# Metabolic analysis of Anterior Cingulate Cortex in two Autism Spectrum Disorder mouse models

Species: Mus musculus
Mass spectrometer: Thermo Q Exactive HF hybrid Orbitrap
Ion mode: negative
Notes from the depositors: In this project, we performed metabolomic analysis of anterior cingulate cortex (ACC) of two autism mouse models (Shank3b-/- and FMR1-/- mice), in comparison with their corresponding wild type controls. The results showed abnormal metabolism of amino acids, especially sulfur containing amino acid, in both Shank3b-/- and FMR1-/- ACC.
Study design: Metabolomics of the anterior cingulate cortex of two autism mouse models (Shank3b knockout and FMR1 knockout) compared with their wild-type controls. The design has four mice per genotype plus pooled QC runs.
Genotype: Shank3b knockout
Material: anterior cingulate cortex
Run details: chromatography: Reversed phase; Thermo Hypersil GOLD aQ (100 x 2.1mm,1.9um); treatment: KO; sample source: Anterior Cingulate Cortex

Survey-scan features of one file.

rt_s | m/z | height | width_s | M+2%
853 | 260.9567 | 1.0e5 | 17 | -
854 | 423.1159 | 1.0e6 | 5 | -
854 | 407.1884 | 8.1e5 | 5 | -
854 | 661.3857 | 6.0e5 | 5 | -
854 | 705.4129 | 3.8e5 | 4 | -
854 | 647.3857 | 2.8e5 | 5 | -
854 | 725.3631 | 2.1e5 | 5 | -
854 | 502.1460 | 2.1e5 | 4 | -
854 | 165.8379 | 1.6e5 | 28 | -
854 | 338.1887 | 1.6e5 | 13 | -
854 | 865.5818 | 1.2e5 | 26 | -
854 | 321.2151 | 1.1e5 | 6 | -
854 | 498.2211 | 1.0e5 | 18 | -
855 | 526.3164 | 7.7e5 | 6 | -
855 | 441.1058 | 3.8e5 | 5 | -
855 | 395.1541 | 3.5e5 | 4 | -
855 | 317.2127 | 2.4e5 | 4 | -
855 | 501.1481 | 2.1e5 | 6 | -
855 | 452.2796 | 2.1e5 | 4 | -
855 | 377.2328 | 2.0e5 | 16 | -
855 | 514.6741 | 1.8e5 | 6 | -
855 | 617.4288 | 1.8e5 | 4 | -
855 | 379.1937 | 1.4e5 | 4 | -
855 | 321.1707 | 1.2e5 | 15 | -
855 | 534.1330 | 1.1e5 | 10 | -
855 | 134.9932 | 1.0e5 | 33 | -
856 | 643.2909 | 1.1e6 | 5 | -
856 | 115.9231 | 3.9e5 | 7 | -
856 | 381.1604 | 3.4e5 | 34 | -
856 | 355.1957 | 1.9e5 | 4 | -
856 | 421.2404 | 1.3e5 | 17 | -
857 | 658.4201 | 6.8e5 | 4 | -
857 | 337.1863 | 6.4e5 | 17 | -
857 | 441.1810 | 3.0e5 | 18 | -
857 | 257.2129 | 3.0e5 | 13 | -
857 | 549.1460 | 1.9e5 | 39 | -
858 | 481.2370 | 9.1e5 | 5 | -
858 | 152.9963 | 5.6e5 | 5 | -
858 | 381.0818 | 5.5e5 | 10 | -
858 | 471.2098 | 4.4e5 | 38 | -
858 | 154.8230 | 3.9e5 | 4 | -
858 | 381.3412 | 3.8e5 | 8 | -
858 | 142.3186 | 3.2e5 | 5 | -
858 | 701.2935 | 3.0e5 | 4 | -
858 | 894.4618 | 2.7e5 | 7 | -
858 | 321.0865 | 1.6e5 | 12 | -
858 | 311.2602 | 1.3e5 | 10 | -
859 | 142.0677 | 1.1e6 | 5 | -
859 | 345.2114 | 1.1e6 | 5 | -
859 | 386.2379 | 8.9e5 | 5 | -
859 | 668.1949 | 6.3e5 | 5 | -
859 | 327.1276 | 5.3e5 | 4 | -
859 | 333.2268 | 5.3e5 | 5 | -
859 | 142.0713 | 4.4e5 | 6 | -
859 | 625.1881 | 3.6e5 | 6 | -
859 | 403.1640 | 3.6e5 | 4 | -
859 | 624.1880 | 3.3e5 | 4 | -
859 | 463.2528 | 1.4e5 | 22 | -
860 | 299.2600 | 1.0e6 | 4 | -
860 | 309.2056 | 8.8e5 | 5 | -
860 | 748.5291 | 4.9e5 | 25 | -
860 | 404.1625 | 3.5e5 | 4 | -
860 | 459.1380 | 3.0e5 | 23 | -
860 | 595.2904 | 2.9e5 | 4 | -
860 | 293.2128 | 2.7e5 | 9 | -
860 | 401.1440 | 2.6e5 | 4 | -
860 | 485.2259 | 1.1e5 | 8 | -
861 | 450.2638 | 7.0e5 | 5 | -
861 | 354.2447 | 4.9e5 | 5 | -
861 | 115.9252 | 3.3e5 | 12 | -
861 | 430.1588 | 2.8e5 | 30 | -
861 | 321.2439 | 2.5e5 | 7 | -
861 | 472.2114 | 1.6e5 | 29 | -
861 | 134.9931 | 1.3e5 | 6 | -
862 | 599.4189 | 4.6e5 | 5 | -
862 | 115.9439 | 3.1e5 | 5 | -
862 | 473.1534 | 3.1e5 | 29 | -
862 | 819.5974 | 3.0e5 | 30 | -
862 | 844.6104 | 2.3e5 | 37 | -
862 | 520.2689 | 1.9e5 | 4 | -
862 | 321.2994 | 1.6e5 | 24 | -
862 | 548.1489 | 1.4e5 | 36 | -
862 | 269.2128 | 9.5e5 | 5 | -
862 | 507.2744 | 9.0e5 | 5 | -
862 | 360.2551 | 9.0e5 | 4 | -
862 | 387.1480 | 5.6e5 | 37 | -
862 | 305.2159 | 3.1e5 | 27 | -
862 | 489.2479 | 2.9e5 | 33 | -
862 | 951.4711 | 2.7e5 | 26 | -
862 | 377.1435 | 1.8e5 | 4 | -
863 | 319.2287 | 6.0e5 | 14 | -
863 | 381.2433 | 4.8e5 | 39 | -
863 | 449.3286 | 4.7e5 | 4 | -
863 | 403.1962 | 3.1e5 | 37 | -
863 | 386.1518 | 1.8e5 | 17 | -
863 | 432.1568 | 1.6e5 | 23 | -
863 | 194.0308 | 1.5e5 | 5 | -
864 | 383.2923 | 6.9e5 | 5 | -
864 | 289.2188 | 4.4e5 | 9 | -
864 | 488.2510 | 3.9e5 | 36 | -
864 | 478.2948 | 3.3e5 | 6 | -
864 | 245.1946 | 1.6e5 | 14 | -
864 | 736.2641 | 1.6e5 | 5 | -
864 | 519.1574 | 1.5e5 | 18 | -
864 | 535.1302 | 1.5e5 | 5 | -
864 | 260.9569 | 1.5e5 | 9 | -
865 | 818.5936 | 6.0e5 | 38 | -
865 | 115.9230 | 4.3e5 | 8 | -
865 | 154.9479 | 3.0e5 | 13 | -
865 | 487.2546 | 2.6e5 | 35 | -
865 | 445.1741 | 1.7e5 | 10 | -
865 | 321.0854 | 1.5e5 | 8 | -
866 | 1049.5668 | 9.0e5 | 5 | -
866 | 624.2053 | 8.8e5 | 5 | -
866 | 131.0703 | 8.0e5 | 5 | -
866 | 606.2827 | 7.4e5 | 6 | -
866 | 422.1199 | 6.5e5 | 29 | -
866 | 435.1340 | 6.5e5 | 20 | -
866 | 381.1915 | 6.2e5 | 42 | -
866 | 578.3268 | 6.1e5 | 5 | -
866 | 506.3495 | 5.3e5 | 5 | -
866 | 409.2458 | 5.1e5 | 32 | -
866 | 445.2406 | 4.3e5 | 38 | -
866 | 641.2192 | 3.6e5 | 4 | -
866 | 924.4571 | 3.4e5 | 4 | -
866 | 131.0734 | 3.2e5 | 6 | -
866 | 505.1382 | 3.0e5 | 23 | -
866 | 397.2364 | 2.6e5 | 7 | -
866 | 131.3213 | 2.1e5 | 5 | -
866 | 186.9741 | 2.1e5 | 7 | -
866 | 398.2294 | 2.0e5 | 9 | -
866 | 419.2449 | 1.8e5 | 29 | -
866 | 845.6125 | 1.2e5 | 35 | -
867 | 465.1256 | 9.5e5 | 38 | -
867 | 123.0124 | 9.4e5 | 27 | -
867 | 388.2864 | 7.7e5 | 5 | -
867 | 397.1699 | 3.9e5 | 4 | -
867 | 619.4458 | 3.7e5 | 4 | -
867 | 491.1225 | 3.5e5 | 28 | -
867 | 452.2795 | 3.1e5 | 4 | -
867 | 200.9899 | 2.6e5 | 15 | -
867 | 325.2754 | 2.2e5 | 10 | -
867 | 433.2374 | 2.1e5 | 6 | -
867 | 429.1982 | 2.0e5 | 11 | -
867 | 356.2815 | 1.9e5 | 4 | -
867 | 786.5312 | 1.8e5 | 18 | -
867 | 768.2483 | 1.8e5 | 5 | -
867 | 532.2326 | 1.6e5 | 11 | -
867 | 536.2374 | 1.5e5 | 21 | -
867 | 477.2176 | 1.4e5 | 18 | -
868 | 353.1432 | 1.1e6 | 4 | -
868 | 653.3956 | 6.2e5 | 4 | -
868 | 1025.5670 | 6.2e5 | 5 | -
868 | 381.3468 | 6.1e5 | 14 | -
868 | 429.1803 | 5.9e5 | 6 | -
868 | 378.2195 | 5.9e5 | 19 | -
868 | 168.9635 | 5.8e5 | 18 | -
868 | 444.2438 | 5.6e5 | 31 | -
868 | 430.1786 | 5.3e5 | 4 | -
868 | 864.4889 | 5.0e5 | 4 | -
868 | 541.4477 | 4.1e5 | 4 | -
868 | 125.0704 | 3.6e5 | 5 | -
868 | 600.2045 | 3.3e5 | 4 | -
868 | 368.2012 | 3.3e5 | 37 | -
868 | 341.2514 | 3.3e5 | 4 | -
868 | 582.2826 | 3.0e5 | 5 | -
868 | 311.2056 | 2.8e5 | 4 | -
868 | 428.2039 | 2.8e5 | 10 | -
868 | 464.1291 | 2.7e5 | 23 | -
868 | 695.3136 | 2.5e5 | 4 | -
868 | 182.9791 | 2.3e5 | 16 | -
868 | 375.2368 | 1.9e5 | 20 | -
868 | 1091.6134 | 1.9e5 | 4 | -
868 | 132.9006 | 1.6e5 | 10 | -
868 | 810.5312 | 1.5e5 | 10 | -
868 | 193.0158 | 1.4e5 | 35 | -
868 | 207.0315 | 1.3e5 | 11 | -
869 | 820.5525 | 1.0e6 | 4 | -
869 | 315.2348 | 7.9e5 | 6 | -
869 | 358.2459 | 7.1e5 | 5 | -
869 | 463.2265 | 6.8e5 | 4 | -
869 | 421.2042 | 5.6e5 | 4 | -
869 | 431.1551 | 5.6e5 | 29 | -
869 | 552.3114 | 4.7e5 | 4 | -
869 | 661.4005 | 4.2e5 | 4 | -
869 | 840.4866 | 4.1e5 | 4 | -
869 | 817.5818 | 3.5e5 | 12 | -
869 | 323.1983 | 3.3e5 | 13 | -
869 | 509.1330 | 3.0e5 | 34 | -
869 | 324.1928 | 2.2e5 | 36 | -
869 | 701.3533 | 2.2e5 | 5 | -
869 | 321.0906 | 2.0e5 | 11 | -
869 | 537.2350 | 2.0e5 | 20 | -
869 | 699.4206 | 2.0e5 | 12 | -
869 | 557.2896 | 1.9e5 | 5 | -
869 | 504.1412 | 1.9e5 | 18 | -
869 | 498.2213 | 1.4e5 | 10 | -
870 | 412.3441 | 8.5e5 | 5 | -
870 | 414.1876 | 8.1e5 | 30 | -
870 | 285.2440 | 4.5e5 | 6 | -
